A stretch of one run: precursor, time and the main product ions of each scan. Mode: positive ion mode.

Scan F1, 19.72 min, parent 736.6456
575.4305 100
463.3102 84
439.3372 70
465.3239 27
719.3584 12
437.3039 11
263.1232 6

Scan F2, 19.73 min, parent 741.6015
597.3901 100
485.2908 88
461.3116 34
575.4468 30
487.3306 20
463.3449 13
439.4277 12
459.3636 11
465.4538 6

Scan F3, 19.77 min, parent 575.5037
319.2116 100
263.1167 59
313.1678 41
501.5082 32
265.2451 31
245.1387 30
239.1024 26
175.0531 25
237.1507 23
339.3359 22

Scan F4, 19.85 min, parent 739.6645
578.5305 100
465.3862 51
466.4867 49
577.5216 26
440.4741 26
439.4720 23
722.5757 17
721.3192 10

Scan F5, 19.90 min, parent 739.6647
578.4870 100
466.3900 100
465.4150 62
440.4778 49
577.4736 43
439.2228 32
722.4594 26
721.1392 7
442.3516 5

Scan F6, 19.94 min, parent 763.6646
184.0726 100
185.1325 18
602.4017 11
464.4812 6
746.8209 5
490.3178 5
552.0037 5
728.6434 3

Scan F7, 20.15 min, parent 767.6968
623.5576 100
511.3583 71
461.3554 20
485.3219 17
601.4448 16
487.3410 15
489.3747 7
483.4161 6
699.1862 4
695.5055 4

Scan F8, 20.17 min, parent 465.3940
265.1783 100
126.9367 34
247.2662 23
134.9807 18
121.0001 14
171.0244 13
149.1109 12
108.9348 10
321.2190 9
391.4196 8

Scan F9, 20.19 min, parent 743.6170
487.3007 100
599.4399 100
461.2694 44
577.4316 39
465.3465 21
439.4052 12

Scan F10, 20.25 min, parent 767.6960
623.5738 100
511.2554 86
461.2045 26
485.4081 23
467.5680 16
550.6507 12
597.5301 10
601.5828 9
439.2875 9
606.6111 8

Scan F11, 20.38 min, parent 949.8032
628.4317 100
932.6523 44
342.2553 26
652.4930 8
645.4266 8
914.6931 5
630.6010 5
269.2435 5
626.5170 4
621.5055 4

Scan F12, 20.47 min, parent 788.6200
183.9863 100
467.3788 39
771.5988 18
627.5346 9
487.3582 8
287.1903 8
269.2245 4

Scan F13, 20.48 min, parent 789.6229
183.9578 100
185.0785 14
468.4222 14
467.3841 9
772.4783 5
628.5003 5
269.2251 3

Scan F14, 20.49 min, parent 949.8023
628.4562 100
932.6434 40
342.2217 26
645.4377 8
652.4488 7
621.4323 6
269.3045 5
669.3563 5
914.8253 5
630.5733 4

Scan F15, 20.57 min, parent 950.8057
629.4677 100
628.4949 92
933.7774 75
342.2203 40
932.7068 22
343.2755 15
653.4590 12
915.7502 9
631.5840 8
652.4731 7

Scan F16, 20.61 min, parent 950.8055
629.5042 100
628.4889 100
933.6293 66
342.2823 44
932.6470 21
652.4854 11
343.2603 11
269.1383 9
653.4185 9
915.6294 8

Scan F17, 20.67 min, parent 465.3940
265.1480 100
126.9651 36
247.1725 27
134.9721 20
171.0340 15
120.9716 13
149.0220 12
108.9609 12
321.2458 10
391.3987 9

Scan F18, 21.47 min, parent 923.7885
905.6387 100
576.4630 45
577.4526 39
906.6527 38
575.4991 32
601.4439 28
625.4626 16
649.4818 14
623.4697 13
651.4411 10

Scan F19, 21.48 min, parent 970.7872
625.4167 100
953.6547 45
623.3953 44
649.4554 25
313.2144 20
697.3811 19
311.1542 13
339.1967 12
293.1475 8
295.2515 5

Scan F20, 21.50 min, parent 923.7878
905.6470 100
906.6162 65
576.4727 47
577.4503 45
575.4717 38
601.4409 33
625.4854 24
649.4669 20
623.4328 14
602.4658 14

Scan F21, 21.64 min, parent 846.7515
575.4092 100
573.4190 73
829.5926 71
549.4596 35
547.4124 26
574.4254 23
601.3998 14
811.5399 14
577.4326 10
548.4957 7

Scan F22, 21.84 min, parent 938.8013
577.4788 100
892.6945 50
921.7976 48
630.5369 26
576.8058 24
575.5556 24
665.4661 21
902.0120 19
610.6889 17
599.7609 11

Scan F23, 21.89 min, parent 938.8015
892.7136 100
577.4981 82
921.7501 80
262.3313 30
610.5197 27
665.5310 26
311.1712 25
591.4697 20
574.4066 20
639.0961 18

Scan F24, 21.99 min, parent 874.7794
856.6094 100
602.4590 33
576.4759 33
574.4601 29
600.5145 28
575.4956 21
601.5188 19
573.4993 16
857.6013 16
838.5893 11

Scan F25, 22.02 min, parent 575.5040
319.2121 100
263.1294 88
339.2247 55
265.1750 51
237.1366 50
313.1942 50
501.4315 38
245.1072 35
148.9897 32
135.0045 30

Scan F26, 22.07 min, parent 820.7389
549.3887 100
547.4374 56
575.4537 36
521.3832 25
803.6041 18
523.3848 12
577.4749 8

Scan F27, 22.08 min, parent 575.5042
319.1927 100
263.1515 88
339.2052 55
237.1300 54
265.2236 52
313.2418 40
501.4537 38
239.0673 35
134.9846 31
149.0265 31

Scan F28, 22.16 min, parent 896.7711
575.4471 100
879.6312 81
623.4467 29
577.4266 22
879.1091 17
551.4850 14
549.3836 12
599.4723 11
625.4235 10
597.3757 10

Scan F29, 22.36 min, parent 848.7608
576.4444 100
574.4805 83
830.4775 67
575.5036 61
550.4603 41
573.4780 36
548.4363 28
549.4941 27
602.4843 18
577.4532 14

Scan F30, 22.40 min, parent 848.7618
576.4419 100
574.5148 82
830.4964 63
575.5266 58
550.4504 37
573.4582 35
549.4908 28
548.4487 27
577.4550 19
602.4578 17

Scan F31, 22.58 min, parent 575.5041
319.1767 100
263.1372 73
265.2230 67
339.2433 64
237.1126 61
313.2197 43
501.4211 40
135.0968 33
148.9863 30
245.1515 29

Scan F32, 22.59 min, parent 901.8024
883.5716 100
601.4530 65
884.5524 49
602.4604 27
578.4990 26
579.4879 24
603.4882 23
577.4593 16
865.6561 14
627.4878 14

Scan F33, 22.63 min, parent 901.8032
883.6006 100
601.4589 87
884.5822 70
602.4741 50
603.4960 32
579.4948 28
578.4891 26
604.4488 17
577.5124 16
627.4825 16

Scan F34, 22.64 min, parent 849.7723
575.4848 100
577.4442 72
549.4374 53
576.5101 37
831.5590 33
551.4800 19
574.4838 15
550.4885 15
578.4897 13
603.4525 11

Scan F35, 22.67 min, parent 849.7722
575.4798 100
577.4623 76
549.4719 55
831.5275 33
576.5355 23
551.4764 19
574.5029 14
603.4836 11
550.4709 11
578.4564 6

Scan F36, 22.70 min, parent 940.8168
894.5684 100
575.5393 29
600.4459 29
576.5189 27
612.4532 21
912.5948 18
923.8725 18
602.4476 17
631.6685 14
574.5394 13

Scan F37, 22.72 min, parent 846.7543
575.4207 100
573.4137 84
829.5063 56
549.4186 37
547.3529 27
601.5945 17
577.3785 13
811.6036 7
830.0379 5
575.9316 5

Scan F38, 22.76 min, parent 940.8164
894.6634 100
576.5424 37
600.4790 28
575.6279 23
612.8401 16
602.3748 15
601.5717 14
684.4349 11
893.6465 10
317.2255 9

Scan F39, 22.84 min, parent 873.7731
856.6339 100
855.5502 54
575.4316 38
576.4667 32
573.4965 31
599.4626 29
601.4273 25
574.5292 25
600.4716 23
602.4591 18

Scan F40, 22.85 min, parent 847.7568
576.4874 100
574.3151 96
830.5107 74
550.5444 58
602.5338 48
575.4225 42
573.5959 38
578.4735 28
549.4296 24
547.6015 21

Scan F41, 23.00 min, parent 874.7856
601.4544 100
575.4482 92
577.4394 54
857.6200 53
603.4174 28
856.6726 13
839.6591 8
600.4127 4
574.4650 4
578.4517 3

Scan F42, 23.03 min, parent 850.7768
576.4562 100
578.4911 66
550.4344 59
577.4643 47
575.5145 46
549.4484 26
832.6118 20
551.4615 18
552.4395 16
579.4700 12

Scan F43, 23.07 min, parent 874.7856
601.4536 100
575.4542 86
577.4124 50
857.5906 49
603.4246 27
839.6488 6
856.6356 6
313.2247 3

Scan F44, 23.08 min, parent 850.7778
576.4706 100
578.4666 69
550.4689 55
575.4901 47
577.4952 34
549.4905 30
832.4893 25
552.4478 16
551.4926 11
604.4598 9

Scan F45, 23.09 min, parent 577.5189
265.1758 100
247.1890 29
239.1010 27
321.2531 19
313.1989 18
135.0002 13
149.0079 13
320.2688 12
503.4175 12
163.0894 10

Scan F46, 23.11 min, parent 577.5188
265.1691 100
239.0532 29
247.1373 26
313.1946 20
503.5110 14
149.0158 13
320.2151 12
321.2428 12
135.0010 11
162.9801 9

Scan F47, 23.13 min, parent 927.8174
910.5704 100
909.6274 24
628.4614 21
627.5300 18
578.4844 15
654.4987 13
653.5722 11
604.5094 10
577.4531 10
603.4564 8

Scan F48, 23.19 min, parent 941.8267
575.5174 100
601.5394 90
895.7405 85
577.4982 58
603.5956 30
613.6700 20
895.0961 18
685.5031 17
913.6011 17
631.5059 9

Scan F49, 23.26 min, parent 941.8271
895.6893 100
575.4426 69
601.5102 41
577.4296 37
603.5953 22
913.5240 22
319.2581 12
612.6212 8
659.3296 8
265.2480 7

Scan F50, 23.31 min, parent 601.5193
319.2295 100
265.1384 94
339.2033 66
263.1216 62
527.4174 41
245.1341 28
545.4241 27
163.0306 26
337.2006 23
247.2536 23

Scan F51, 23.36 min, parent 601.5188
319.2013 100
265.1687 86
263.1639 78
339.2807 61
527.4512 47
245.1427 33
337.1961 29
545.4183 28
247.1680 26
163.0173 22

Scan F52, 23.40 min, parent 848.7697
575.4635 100
577.4247 66
549.4431 58
551.4453 16
831.5090 16
603.4189 8

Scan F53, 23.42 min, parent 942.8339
896.4756 100
602.4370 37
577.6661 20
914.2709 15
658.6835 13
601.8152 12
604.7692 11
263.1360 10
576.4133 8
602.9543 7

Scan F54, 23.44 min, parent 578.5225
265.1943 100
266.1882 37
239.0487 30
247.1852 26
313.2135 18
321.2159 16
148.9998 14
134.9921 13
240.0442 11
248.1967 10

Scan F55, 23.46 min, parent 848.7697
575.4239 100
577.4323 74
549.3970 56
551.4525 18
831.4939 15
603.4564 8

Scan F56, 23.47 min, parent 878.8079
578.4683 100
604.4799 74
577.4590 60
579.4879 55
603.4293 44
605.4802 33
861.5554 31
860.5374 30
580.4526 13
576.4963 9

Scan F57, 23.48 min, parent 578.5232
265.1877 100
266.1551 33
239.0348 29
247.1843 25
321.2195 17
313.2422 16
148.9848 15
134.9961 12
503.4210 10
248.2429 10

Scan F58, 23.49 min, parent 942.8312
896.6068 100
914.5234 45
602.5020 40
576.5997 29
614.6270 19
575.5626 15
577.4946 13
601.4236 13
578.5913 6
634.1349 5

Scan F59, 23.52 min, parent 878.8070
578.4705 100
604.4710 68
577.5123 51
603.4991 40
579.4587 38
860.7012 27
605.4874 23
861.6373 14
602.4620 8
576.5001 8

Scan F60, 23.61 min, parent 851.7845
577.4404 100
578.4606 100
551.4468 41
552.4506 31
579.4597 16
576.4692 16
550.4417 10
834.5071 8
580.4651 8
833.6019 6

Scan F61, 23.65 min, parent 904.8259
605.5272 100
604.4492 92
887.6223 72
603.5506 34
630.4804 19
606.4449 15
844.4094 12
648.4437 11
844.9932 11
600.5410 9

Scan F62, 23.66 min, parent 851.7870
577.4460 100
551.4713 36
578.4699 25
576.4930 14
579.5004 10
833.5287 9
550.5184 9
552.4704 8
575.4690 3
553.4785 3

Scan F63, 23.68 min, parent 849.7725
576.4125 100
578.4713 62
550.4210 59
575.4038 54
549.3953 33
577.5228 30
832.6227 17
552.3881 17
604.5956 16
603.2983 11

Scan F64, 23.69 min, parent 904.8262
604.4727 100
605.5046 72
603.5262 48
887.6413 32
886.4903 16
630.4684 12
631.5200 9
578.4664 8
577.4198 7
629.3611 7

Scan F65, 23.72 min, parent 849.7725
576.3691 100
578.5161 58
575.4150 45
550.3999 27
577.4000 24
549.3987 22
832.2723 20
552.5814 12
604.4501 9
832.8034 6

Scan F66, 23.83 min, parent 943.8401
577.3750 100
603.4153 78
897.5336 68
661.5281 16
633.3782 14
687.5922 10
915.4472 9
321.1555 5
614.9077 5
605.7751 4

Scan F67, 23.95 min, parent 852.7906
578.4651 100
577.5123 42
579.4744 37
552.4232 31
551.4797 19
553.4570 12
834.5970 5
835.5638 4

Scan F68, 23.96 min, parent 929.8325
912.6119 100
630.4740 61
629.5595 44
602.4555 33
577.3804 18
632.5043 15
911.9892 15
656.4100 14
894.1932 14
601.5865 13

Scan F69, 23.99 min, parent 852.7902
578.4735 100
579.4437 95
552.4360 38
553.4416 30
577.4287 28
551.4290 15
835.4402 11

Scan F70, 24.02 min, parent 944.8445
898.7148 100
578.4790 62
577.1166 35
604.5233 30
916.7899 25
603.3638 20
577.6199 16
615.5417 10
369.2206 7
688.5845 5

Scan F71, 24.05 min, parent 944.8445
578.5516 100
898.5195 87
577.4679 54
604.5240 53
916.6582 33
603.4814 10
680.1774 7
616.7757 6
686.5843 4
615.6812 3

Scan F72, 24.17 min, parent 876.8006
577.4575 100
603.4666 55
859.5529 17

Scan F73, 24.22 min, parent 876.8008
577.4220 100
603.4573 62
859.5252 18

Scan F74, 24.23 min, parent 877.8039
577.4246 100
603.4229 57
859.5377 14
578.5209 5
604.4091 4

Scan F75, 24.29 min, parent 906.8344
605.6211 100
607.3483 86
606.5150 81
889.4922 81
579.7059 48
607.9165 40
604.5225 30
625.5904 27
632.3419 25
320.1765 22

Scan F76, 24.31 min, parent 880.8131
580.5085 100
579.4421 73
606.5016 70
581.4658 47
605.4838 37
607.4636 35
863.6484 35
578.3832 28
625.5334 19
604.4348 16

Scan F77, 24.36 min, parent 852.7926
578.4493 100
577.4647 46
552.4545 35
579.4645 21
551.5005 18
834.5145 9
553.4766 8

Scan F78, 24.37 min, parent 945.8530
899.6243 100
579.5733 41
578.5371 39
604.6345 35
917.7669 20
605.5697 20
689.3639 15
663.8069 12
577.5951 7
635.4081 7

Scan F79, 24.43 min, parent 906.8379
606.4799 100
605.5201 95
607.5514 91
578.5172 53
889.6218 48
579.5334 36
633.5369 32
632.5784 31
631.5834 24
604.6247 18

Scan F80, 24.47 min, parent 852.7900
578.4574 100
577.5065 44
552.4512 35
579.4565 25
551.4946 18
553.5258 9
834.5076 6

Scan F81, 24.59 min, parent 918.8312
872.7028 100
578.4838 85
618.5752 72
901.6026 49
604.5782 48
577.5888 47
619.5880 43
900.6295 30
605.3635 29
662.4238 23

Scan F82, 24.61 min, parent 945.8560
605.5067 100
899.7006 88
579.6182 71
577.4323 32
917.5479 25
635.6359 18
264.8575 10
603.4085 8
634.5455 5
582.5455 5

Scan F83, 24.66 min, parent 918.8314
578.4543 100
872.7062 72
618.4802 60
901.7585 60
577.4880 48
890.6093 39
551.5497 32
619.7347 31
605.5712 31
552.5841 28

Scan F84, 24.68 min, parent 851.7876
578.4445 100
577.4336 53
552.4692 36
551.4816 27
834.4246 7

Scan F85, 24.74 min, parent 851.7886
578.4510 100
577.4726 63
552.4741 41
551.4683 25
834.5129 6

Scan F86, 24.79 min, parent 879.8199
605.4878 100
577.4736 83
579.4658 72
578.4848 23
861.5664 16
606.5156 9
604.5042 8
580.5032 6
551.4337 3

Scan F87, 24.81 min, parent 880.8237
606.5001 100
578.4641 87
580.4813 64
577.5060 44
605.5293 43
579.5336 41
862.4752 17
607.5104 6
581.4503 4
552.4489 4

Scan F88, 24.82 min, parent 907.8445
579.5099 100
633.5038 94
607.5112 92
606.5115 87
578.4712 75
625.4385 65
605.4481 60
632.5379 53
608.4922 51
634.5947 48

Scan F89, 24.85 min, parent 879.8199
605.4780 100
577.4262 89
579.4892 66
578.4977 15
861.5411 13
606.4944 10
580.5781 6
551.3976 4
604.5284 4

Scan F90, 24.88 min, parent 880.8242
606.5071 100
578.4775 87
580.4792 59
577.4808 46
605.4911 44
579.5046 41
862.5349 16
607.5154 8
581.4431 5
552.4596 4

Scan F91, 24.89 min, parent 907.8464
607.5455 100
606.4794 83
633.4703 70
579.5085 69
608.5164 63
578.5416 58
634.4948 56
605.4724 48
625.4399 43
890.6293 41

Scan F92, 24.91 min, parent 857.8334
542.4537 100
584.4553 72
640.5317 18
556.4916 16
601.5233 6
573.4765 4

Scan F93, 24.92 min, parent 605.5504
265.1703 100
293.1746 43
247.1531 30
341.2198 22
266.2510 22
267.0969 18
321.2214 17
531.4655 16
275.1607 13
349.1883 12

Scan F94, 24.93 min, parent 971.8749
925.5948 100
631.4938 69
605.4874 65
577.4091 61
603.4274 31
943.4781 18
661.3843 17
715.5060 10
911.5685 9
687.5372 5

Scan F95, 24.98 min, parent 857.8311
542.4706 100
584.5178 86
556.4750 19
640.5403 19
601.4312 5

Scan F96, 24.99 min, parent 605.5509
265.1779 100
293.2019 42
247.1514 28
341.2786 25
266.2244 20
267.1179 17
531.4901 17
321.2365 16
349.2697 13
150.9845 12

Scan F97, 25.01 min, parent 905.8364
605.4857 100
577.4512 82
631.4940 74
603.4932 38
887.5146 25
606.5381 17
632.5053 16
578.4675 13
575.4673 8
888.5610 8

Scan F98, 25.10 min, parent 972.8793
926.5858 100
632.5584 48
606.6254 34
578.5240 29
577.3841 24
604.5200 24
605.5817 21
944.6601 19
631.4818 18
716.4724 9

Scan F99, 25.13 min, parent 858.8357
542.4694 100
584.5465 80
585.5311 54
543.4592 54
556.4958 17
640.5372 16
641.5784 10
557.4623 6
601.5021 5

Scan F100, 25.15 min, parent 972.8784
926.6145 100
632.4451 46
606.5961 43
578.4681 38
944.5668 29
604.4307 29
605.5446 27
577.5127 24
631.5558 18
603.4661 10

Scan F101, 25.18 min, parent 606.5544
265.2013 100
293.1725 42
247.1532 32
266.2107 27
267.1405 22
341.2423 18
531.4759 18
321.2213 16
149.0301 14
239.0365 11

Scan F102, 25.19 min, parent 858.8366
542.4669 100
584.5449 79
543.4789 69
585.5477 59
641.5609 18
556.4521 16
640.5497 14
557.4929 12
601.3935 6
602.4354 5

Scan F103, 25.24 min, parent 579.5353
239.0838 100
265.1809 78
266.2026 72
267.1109 62
253.0455 34
150.9877 28
137.1042 28
165.0301 25
248.1905 24
240.1019 24

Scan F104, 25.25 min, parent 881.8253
599.4412 100
625.4485 77
579.5037 44
580.5253 44
607.5132 38
608.4540 34
581.5217 26
577.4467 23
603.5882 18
578.4321 17

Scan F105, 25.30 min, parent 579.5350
239.0202 100
266.2078 88
265.1904 75
267.1089 68
253.0531 33
137.0095 31
150.9790 25
240.0956 25
165.0106 22
249.1386 21

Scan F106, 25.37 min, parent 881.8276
580.5168 100
579.5269 98
607.5282 92
599.4057 86
608.5041 76
625.4792 60
581.5126 58
606.5161 46
578.4834 36
582.5881 35

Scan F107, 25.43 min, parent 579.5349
239.0482 100
266.1727 97
265.1706 82
253.0709 80
267.1113 76
150.9948 42
136.9860 38
165.0469 28
240.1371 22
248.1979 21

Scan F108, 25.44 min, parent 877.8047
578.4040 100
604.5122 65
577.4530 40
603.4760 34
860.3771 22

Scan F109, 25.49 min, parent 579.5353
239.0515 100
266.1458 98
265.1906 86
253.0501 81
267.1176 56
136.9468 45
150.9654 33
248.2067 29
504.4060 26
240.0443 25

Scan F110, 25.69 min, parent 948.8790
580.5986 100
888.7377 83
579.5081 69
678.4965 44
902.7092 25
649.6891 23
608.6713 16
648.7076 12
931.7586 12
674.8578 11

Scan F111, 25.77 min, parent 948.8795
580.5525 100
888.6598 80
579.4914 48
677.4407 23
678.3471 21
931.4163 15
902.7316 13
649.6291 11
931.9224 10
920.8064 8

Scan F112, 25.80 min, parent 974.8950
928.7474 100
634.5513 82
578.5484 47
577.4159 45
608.5742 34
946.6520 31
607.4539 17
633.4795 13
606.4111 12
662.4733 8

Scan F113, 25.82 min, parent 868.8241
580.4633 100
579.5366 48
581.4898 17

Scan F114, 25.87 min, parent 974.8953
928.7478 100
634.5449 72
633.5614 34
578.5572 29
608.5558 26
577.5975 26
607.5923 20
946.6241 19
605.7490 18
606.5648 15

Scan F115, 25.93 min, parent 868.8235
580.4613 100
579.5438 46
581.4807 13

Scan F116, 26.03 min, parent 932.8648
633.5059 100
659.5321 55
577.4396 54
603.4848 40
915.4734 25
605.4320 21
631.5258 18
635.4880 4

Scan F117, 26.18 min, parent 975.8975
929.7447 100
635.6538 42
579.5464 28
578.8118 23
633.6155 16
577.6061 16
607.6174 13
634.4932 12
947.2484 12
609.4254 11

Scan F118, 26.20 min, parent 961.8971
662.5773 100
661.4932 95
944.6495 85
901.6338 75
660.6616 68
605.3898 60
607.7289 54
633.4940 52
634.4615 45
631.7700 39

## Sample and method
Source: Mus musculus
Acquired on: LTQ-FT Thermo Scientific
Preparation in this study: Lipid droplets isolated from mouse liver, lipids extracted, diluted 1:50 for TG and 1:3 for phospholipids; reverse-phase C18 UHPLC (Hypersil GOLD) with positive ESI on LTQ-FT Ultra.
Sample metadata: method: TG positive mode LC-MS, LTQ ion trap; material: hepatocyte lipid droplets; treatment: fed high-fat diet; genotype: wild type
Title: MetaboLights MTBLS26 - GNPS Lipidomic analysis of lipid droplets from murine hepatocytes reveals distinct signatures for nutritional stress.
